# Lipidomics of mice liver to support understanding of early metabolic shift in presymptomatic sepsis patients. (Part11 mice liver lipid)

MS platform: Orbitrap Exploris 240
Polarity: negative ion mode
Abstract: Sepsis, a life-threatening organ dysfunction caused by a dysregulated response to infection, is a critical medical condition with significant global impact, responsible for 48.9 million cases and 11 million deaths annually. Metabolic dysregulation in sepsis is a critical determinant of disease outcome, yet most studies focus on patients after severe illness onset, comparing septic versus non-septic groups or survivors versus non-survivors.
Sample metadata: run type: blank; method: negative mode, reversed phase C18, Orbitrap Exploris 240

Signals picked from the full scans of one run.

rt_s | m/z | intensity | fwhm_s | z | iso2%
1036 | 420.899 | 4.8e4 | 48 | - | -
1036 | 449.312 | 4.1e4 | 34 | - | -
1036 | 614.831 | 3.6e4 | 15 | - | -
1036 | 655.815 | 3.3e4 | 9 | - | -
1036 | 643.849 | 3.2e4 | 9 | - | -
1036 | 867.808 | 2.9e4 | 4 | - | -
1036 | 883.780 | 2.8e4 | 6 | - | -
1037 | 322.893 | 4.3e4 | 16 | - | -
1037 | 492.898 | 3.7e4 | 11 | - | -
1037 | 682.819 | 3.0e4 | 4 | - | -
1037 | 579.872 | 2.8e4 | 24 | - | -
1037 | 757.835 | 2.7e4 | 11 | - | -
1038 | 379.931 | 5.5e4 | 32 | - | -
1038 | 460.864 | 3.2e4 | 9 | - | -
1038 | 232.932 | 2.8e4 | 15 | - | -
1038 | 383.143 | 2.6e4 | 7 | - | -
1038 | 840.790 | 6.1e4 | 11 | - | -
1038 | 654.799 | 3.5e4 | 18 | - | -
1038 | 239.949 | 3.2e4 | 18 | - | -
1038 | 784.828 | 2.7e4 | 9 | - | -
1038 | 349.912 | 2.6e4 | 7 | - | -
1039 | 311.944 | 4.7e4 | 10 | - | -
1039 | 348.984 | 4.0e4 | 11 | - | -
1039 | 620.844 | 3.9e4 | 22 | - | -
1039 | 586.811 | 3.5e4 | 11 | - | -
1039 | 830.759 | 2.8e4 | 9 | - | -
1040 | 564.820 | 3.9e4 | 56 | - | -
1040 | 488.886 | 3.8e4 | 56 | - | -
1040 | 860.778 | 3.6e4 | 24 | - | -
1040 | 543.846 | 3.5e4 | 10 | - | -
1040 | 295.955 | 3.4e4 | 82 | - | -
1040 | 529.146 | 3.3e4 | 49 | - | -
1040 | 605.845 | 3.2e4 | 11 | - | -
1040 | 770.866 | 2.8e4 | 4 | - | -
1040 | 429.859 | 2.6e4 | 5 | - | -
1040 | 222.028 | 2.7e4 | 14 | - | -
1040 | 417.899 | 2.6e4 | 11 | - | -
1041 | 585.271 | 3.6e4 | 23 | - | -
1041 | 520.839 | 2.6e4 | 11 | - | -
1042 | 692.849 | 3.7e4 | 59 | - | -
1042 | 512.167 | 3.2e4 | 8 | - | -
1042 | 789.791 | 2.8e4 | 16 | - | -
1042 | 478.390 | 3.8e4 | 46 | - | -
1042 | 747.805 | 3.3e4 | 25 | - | -
1042 | 611.862 | 3.0e4 | 18 | - | -
1042 | 486.903 | 3.0e4 | 5 | - | -
1042 | 902.759 | 2.7e4 | 9 | - | -
1043 | 723.803 | 2.9e4 | 9 | - | -
1043 | 643.848 | 2.8e4 | 4 | - | -
1043 | 876.820 | 2.6e4 | 22 | - | -
1044 | 842.789 | 3.7e4 | 14 | - | -
1044 | 596.839 | 3.7e4 | 16 | - | -
1044 | 422.230 | 2.8e4 | 5 | - | -
1044 | 204.974 | 2.6e4 | 7 | - | -
1044 | 422.836 | 2.6e4 | 5 | - | -
1044 | 290.873 | 3.0e4 | 36 | - | -
1044 | 784.829 | 2.9e4 | 5 | - | -
1044 | 543.224 | 2.9e4 | 30 | - | -
1044 | 768.782 | 2.8e4 | 14 | - | -
1044 | 637.833 | 2.7e4 | 14 | - | -
1045 | 788.777 | 4.4e4 | 23 | - | -
1045 | 803.832 | 3.9e4 | 12 | - | -
1045 | 360.858 | 2.9e4 | 22 | - | -
1045 | 850.747 | 2.7e4 | 9 | - | -
1046 | 217.865 | 2.8e4 | 22 | - | -
1046 | 239.067 | 2.8e4 | 12 | - | -
1046 | 369.902 | 2.7e4 | 10 | - | -
1046 | 727.812 | 2.6e4 | 6 | - | -
1046 | 303.939 | 2.6e4 | 12 | - | -
1047 | 717.785 | 3.7e4 | 3 | - | -
1047 | 307.923 | 2.9e4 | 7 | - | -
1047 | 227.967 | 2.8e4 | 31 | - | -
1047 | 815.793 | 2.6e4 | 12 | - | -
1048 | 556.874 | 4.7e4 | 74 | - | -
1048 | 664.827 | 2.8e4 | 9 | - | -
1048 | 396.891 | 2.6e4 | 16 | - | -
1048 | 908.777 | 2.6e4 | 11 | - | -
1049 | 286.922 | 2.9e4 | 29 | - | -
1050 | 563.835 | 3.2e4 | 12 | - | -
1050 | 573.862 | 2.7e4 | 7 | - | -
1050 | 410.162 | 2.6e4 | 11 | - | -
1050 | 229.921 | 2.6e4 | 23 | - | -
1051 | 516.826 | 4.0e4 | 33 | - | -
1051 | 422.896 | 3.4e4 | 6 | - | -
1051 | 436.894 | 3.1e4 | 10 | - | -
1051 | 486.902 | 3.0e4 | 5 | - | -
1051 | 424.834 | 2.6e4 | 5 | - | -
1051 | 350.928 | 3.9e4 | 10 | - | -
1051 | 697.815 | 3.1e4 | 6 | - | -
1051 | 339.912 | 3.0e4 | 30 | - | -
1051 | 637.833 | 3.0e4 | 9 | - | -
1052 | 654.798 | 3.3e4 | 4 | - | -
1052 | 770.795 | 3.0e4 | 3 | - | -
1052 | 512.167 | 2.7e4 | 5 | - | -
1053 | 844.801 | 5.8e4 | 26 | - | -
1053 | 583.887 | 4.2e4 | 101 | - | -
1053 | 392.856 | 3.1e4 | 62 | - | -
1053 | 561.840 | 3.0e4 | 5 | - | -
1053 | 770.866 | 3.0e4 | 10 | - | -
1053 | 221.842 | 2.9e4 | 17 | - | -
1053 | 518.823 | 2.7e4 | 21 | - | -
1053 | 614.832 | 2.7e4 | 3 | - | -
1053 | 688.832 | 2.7e4 | 4 | - | -
1053 | 702.877 | 4.0e4 | 48 | - | -
1053 | 762.772 | 3.5e4 | 16 | - | -
1053 | 418.916 | 3.1e4 | 38 | - | -
1053 | 394.853 | 2.8e4 | 18 | - | -
1054 | 732.814 | 3.1e4 | 6 | - | -
1054 | 867.808 | 2.7e4 | 7 | - | -
1054 | 719.862 | 2.7e4 | 11 | - | -
1054 | 475.175 | 2.6e4 | 18 | - | -
1055 | 575.863 | 3.2e4 | 22 | - | -
1055 | 876.821 | 2.9e4 | 6 | - | -
1055 | 537.858 | 2.8e4 | 5 | - | -
1055 | 345.171 | 2.6e4 | 14 | - | -
1055 | 390.880 | 3.9e4 | 35 | - | -
1055 | 364.938 | 3.3e4 | 11 | - | -
1055 | 778.813 | 3.3e4 | 11 | - | -
1056 | 698.798 | 4.9e4 | 20 | - | -
1056 | 656.814 | 4.8e4 | 5 | - | -
1056 | 768.781 | 2.7e4 | 5 | - | -
1057 | 793.802 | 4.0e4 | 32 | - | -
1057 | 496.832 | 2.7e4 | 18 | - | -
1057 | 218.934 | 2.7e4 | 3 | - | -
1057 | 788.776 | 4.8e4 | 17 | - | -
1057 | 757.836 | 3.5e4 | 7 | - | -
1057 | 980.777 | 2.9e4 | 9 | - | -
1057 | 203.941 | 2.8e4 | 11 | - | -
1057 | 228.963 | 2.7e4 | 11 | - | -
1058 | 552.857 | 2.8e4 | 15 | - | -
1058 | 221.903 | 2.7e4 | 9 | - | -
1058 | 841.795 | 2.6e4 | 3 | - | -
1059 | 908.775 | 2.8e4 | 4 | - | -
1059 | 628.874 | 2.7e4 | 9 | - | -
1059 | 520.872 | 2.9e4 | 18 | - | -
1060 | 504.135 | 3.7e4 | 32 | - | -
1060 | 773.809 | 2.6e4 | 9 | - | -
1061 | 498.915 | 6.5e4 | 58 | - | -
1061 | 746.793 | 3.7e4 | 17 | - | -
1061 | 205.988 | 2.7e4 | 30 | - | -
1061 | 605.845 | 2.7e4 | 20 | - | -
1061 | 710.824 | 4.1e4 | 51 | - | -
1061 | 302.899 | 3.5e4 | 15 | - | -
1061 | 586.811 | 3.2e4 | 28 | - | -
1061 | 520.839 | 2.9e4 | 20 | - | -
1062 | 596.839 | 4.8e4 | 19 | - | -
1062 | 537.858 | 3.0e4 | 8 | - | -
1063 | 307.922 | 3.1e4 | 10 | - | -
1063 | 264.934 | 3.5e4 | 103 | - | -
1063 | 422.836 | 3.4e4 | 17 | - | -
1063 | 369.903 | 3.3e4 | 11 | - | -
1063 | 620.845 | 3.0e4 | 7 | - | -
1064 | 585.271 | 3.8e4 | 11 | - | -
1064 | 355.157 | 2.7e4 | 10 | - | -
1065 | 643.850 | 3.5e4 | 20 | - | -
1065 | 1101.877 | 3.3e4 | 11 | - | -
1065 | 830.759 | 3.0e4 | 20 | - | -
1065 | 912.788 | 4.7e4 | 54 | - | -
1065 | 426.848 | 3.6e4 | 47 | - | -
1065 | 856.765 | 3.5e4 | 16 | - | -
1065 | 722.787 | 3.4e4 | 11 | - | -
1065 | 443.897 | 2.8e4 | 14 | - | -
1065 | 593.122 | 2.7e4 | 10 | - | -
1066 | 271.921 | 2.8e4 | 9 | - | -
1067 | 494.106 | 3.0e4 | 6 | - | -
1067 | 665.843 | 3.3e4 | 18 | - | -
1067 | 436.894 | 2.7e4 | 27 | - | -
1068 | 711.838 | 3.1e4 | 5 | - | -
1068 | 750.805 | 3.0e4 | 7 | - | -
1068 | 793.801 | 3.0e4 | 17 | - | -
1069 | 723.805 | 3.6e4 | 8 | - | -
1069 | 334.897 | 3.3e4 | 15 | - | -
1069 | 307.922 | 3.0e4 | 5 | - | -
1069 | 579.872 | 2.6e4 | 7 | - | -
1069 | 629.828 | 3.6e4 | 41 | - | -
1069 | 515.132 | 2.8e4 | 6 | - | -
1069 | 340.899 | 2.7e4 | 4 | - | -
1070 | 861.789 | 3.3e4 | 12 | - | -
1071 | 424.911 | 3.1e4 | 18 | - | -
1071 | 725.815 | 4.4e4 | 94 | - | -
1071 | 404.882 | 4.4e4 | 29 | - | -
1071 | 247.890 | 3.6e4 | 29 | - | -
1071 | 611.861 | 3.3e4 | 31 | - | -
1071 | 429.859 | 3.0e4 | 10 | - | -
1071 | 651.875 | 2.9e4 | 7 | - | -
1072 | 569.845 | 3.3e4 | 13 | - | -
1072 | 296.951 | 2.7e4 | 12 | - | -
1072 | 447.915 | 2.6e4 | 11 | - | -
1073 | 478.390 | 3.8e4 | 7 | - | -
1073 | 229.921 | 2.9e4 | 33 | - | -
1073 | 934.781 | 2.7e4 | 7 | - | -
1073 | 250.965 | 2.7e4 | 12 | - | -
1073 | 452.884 | 2.7e4 | 13 | - | -
1074 | 747.806 | 3.9e4 | 20 | - | -
1074 | 512.167 | 3.5e4 | 48 | - | -
1074 | 657.888 | 3.4e4 | 28 | - | -
1074 | 232.932 | 3.0e4 | 44 | - | -
1074 | 537.858 | 2.8e4 | 8 | - | -
1074 | 688.832 | 3.2e4 | 12 | - | -
1074 | 669.790 | 2.6e4 | 4 | - | -
